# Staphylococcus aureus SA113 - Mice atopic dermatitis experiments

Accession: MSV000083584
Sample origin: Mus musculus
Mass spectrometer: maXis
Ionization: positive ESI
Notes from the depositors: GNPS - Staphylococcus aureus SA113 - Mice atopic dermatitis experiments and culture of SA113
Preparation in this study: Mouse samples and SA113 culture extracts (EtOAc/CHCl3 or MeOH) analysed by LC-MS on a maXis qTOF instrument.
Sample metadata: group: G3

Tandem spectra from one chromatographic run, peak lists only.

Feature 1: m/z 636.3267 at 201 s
377.183 266
376.184 999
353.189 98
351.176 262
351.132 111
307.149 179
262.113 94
261.158 185
261.124 286
233.124 193

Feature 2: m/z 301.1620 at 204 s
299.165 582
285.203 999
249.182 632
191.107 963
189.093 525
188.092 546
181.121 711
128.085 611
107.047 510
101.063 589

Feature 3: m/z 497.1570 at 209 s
313.090 591
297.147 326
295.081 267
267.121 460
253.069 131
185.082 330
169.050 204
153.056 140
152.044 145
151.037 999

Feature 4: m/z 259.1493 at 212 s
243.161 999
242.147 268
241.149 248
213.117 241
203.138 265
187.133 516
139.114 400
121.106 215
99.045 251
93.073 202

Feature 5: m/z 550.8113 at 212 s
507.249 86
365.218 98
337.212 93
245.130 123
235.137 208
231.111 175
230.110 999
217.136 149
213.086 98
183.146 161

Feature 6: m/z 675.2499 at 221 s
343.100 167
314.097 78
313.092 999
295.080 97
199.060 107
182.053 80
181.049 963
169.048 385
151.038 468
137.059 104

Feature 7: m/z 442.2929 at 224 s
425.253 541
407.238 476
399.210 469
383.230 648
365.189 500
286.180 588
245.139 469
235.148 999
183.102 583
103.077 630

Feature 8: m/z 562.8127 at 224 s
456.273 157
455.265 313
345.180 209
344.182 999
245.126 264
227.103 478
217.134 317
199.145 739
199.112 347
118.085 555

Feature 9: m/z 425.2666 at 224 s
423.262 451
407.217 445
313.133 404
211.056 358
180.070 370
177.103 370
164.101 376
147.100 566
129.092 982
103.076 999

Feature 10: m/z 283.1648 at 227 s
283.164 695
267.162 99
265.146 137
264.177 82
189.124 472
155.110 83
148.992 79
133.062 91
108.054 85
107.048 999

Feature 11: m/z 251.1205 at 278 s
249.111 577
243.059 858
235.170 703
235.128 731
233.139 971
233.114 661
215.107 619
207.105 999
139.111 760
133.056 506

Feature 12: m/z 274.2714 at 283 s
274.274 999
256.262 111
239.163 40
232.134 55
215.124 41
199.029 45
185.084 38
184.110 54
153.091 55
109.101 35

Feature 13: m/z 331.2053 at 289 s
313.203 588
312.226 92
296.231 75
190.114 188
189.111 999
172.107 74
171.100 534
151.097 77
125.099 244
111.115 66

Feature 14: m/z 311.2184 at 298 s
311.216 688
294.222 350
293.207 999
277.181 298
275.187 389
265.179 588
149.130 264
148.124 303
147.118 311
123.082 380

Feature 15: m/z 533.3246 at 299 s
531.300 394
515.276 535
373.221 999
355.220 379
307.109 379
295.236 510
184.072 385
171.100 435
149.101 369
125.094 494

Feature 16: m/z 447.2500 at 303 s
430.248 316
429.247 999
273.165 508
259.151 290
245.137 299
231.120 554
228.131 140
227.127 811
217.145 140
213.111 486

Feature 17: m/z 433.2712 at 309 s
433.268 158
415.269 782
369.231 103
274.172 256
273.171 999
227.129 118
218.149 91
217.142 811
135.076 98
107.081 103

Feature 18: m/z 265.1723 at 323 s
256.062 753
249.223 999
247.242 784
224.158 492
220.172 692
192.136 984
175.150 630
153.098 677
135.120 922
109.094 400

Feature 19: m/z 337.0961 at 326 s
335.215 999
335.176 750
319.732 406
278.179 387
208.108 550
195.107 393
165.119 425
164.140 375
163.113 425
163.067 381

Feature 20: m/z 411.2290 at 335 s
411.231 999
409.348 70
409.253 139
409.206 73
395.277 45
275.125 81
217.120 59
213.165 44
203.118 50
111.067 48

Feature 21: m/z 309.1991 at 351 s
292.203 123
291.195 999
263.201 82
194.124 95
193.118 171
179.106 64
177.093 44
171.095 43
165.088 278
123.080 44

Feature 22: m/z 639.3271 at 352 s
639.331 999
452.225 74
451.228 84
437.217 82
369.191 89
337.234 165
337.103 74
335.219 98
331.198 76
107.086 99

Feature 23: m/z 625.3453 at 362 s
623.374 52
623.033 438
622.030 999
558.018 35
539.997 55
477.992 28
475.989 34
465.243 38
455.992 31
393.963 38

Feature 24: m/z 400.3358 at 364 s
400.341 999
381.277 72
353.262 96
341.273 189
329.185 77
281.151 85
270.112 77
163.076 332
139.076 72
105.032 108

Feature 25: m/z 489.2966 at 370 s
472.286 165
471.295 442
443.265 91
274.167 115
273.169 999
227.125 181
217.142 159
171.139 83
171.105 145
125.096 244

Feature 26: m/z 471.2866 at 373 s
469.344 571
455.324 806
454.392 564
283.270 535
264.273 556
217.146 999
201.173 542
199.137 549
109.101 785
103.102 571

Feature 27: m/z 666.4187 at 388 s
664.470 161
664.424 58
664.379 71
663.465 308
663.376 35
458.362 36
367.289 55
221.117 54
185.082 35
184.074 999

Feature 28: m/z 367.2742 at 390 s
365.263 999
365.204 103
365.144 208
351.293 96
349.196 95
330.212 124
205.159 120
199.146 119
163.106 101
151.029 120

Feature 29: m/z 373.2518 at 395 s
345.223 500
281.243 196
245.180 206
217.191 199
217.143 658
203.129 999
185.117 203
134.108 277
111.081 334
101.087 199

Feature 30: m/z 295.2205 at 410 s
295.224 999
279.246 211
275.205 197
261.248 180
255.242 200
251.198 270
236.118 190
235.129 207
203.133 187
179.135 221

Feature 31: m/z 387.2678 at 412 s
387.273 61
360.246 86
360.206 63
359.246 400
218.140 120
217.143 999
199.134 67
171.141 144
135.080 89
125.094 75

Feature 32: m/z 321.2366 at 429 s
277.113 849
275.200 583
259.201 915
221.115 632
191.129 932
179.152 450
179.115 433
177.126 999
169.118 832
152.113 533

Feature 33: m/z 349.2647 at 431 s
347.242 999
347.162 504
319.284 287
313.281 652
313.230 487
309.230 660
249.108 261
209.058 348
198.950 348
111.115 356

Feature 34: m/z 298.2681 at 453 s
275.258 121
258.250 86
257.247 999
240.239 115
239.238 381
237.107 67
163.151 77
123.113 75
97.104 91
95.083 58

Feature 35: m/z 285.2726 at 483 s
283.280 999
251.191 432
229.221 368
228.128 321
182.087 321
169.082 473
143.104 304
109.065 426
89.057 549
85.090 333

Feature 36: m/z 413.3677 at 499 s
396.375 312
395.372 999
255.213 227
227.182 144
177.124 145
173.137 170
161.131 224
159.118 155
97.099 152
95.085 168
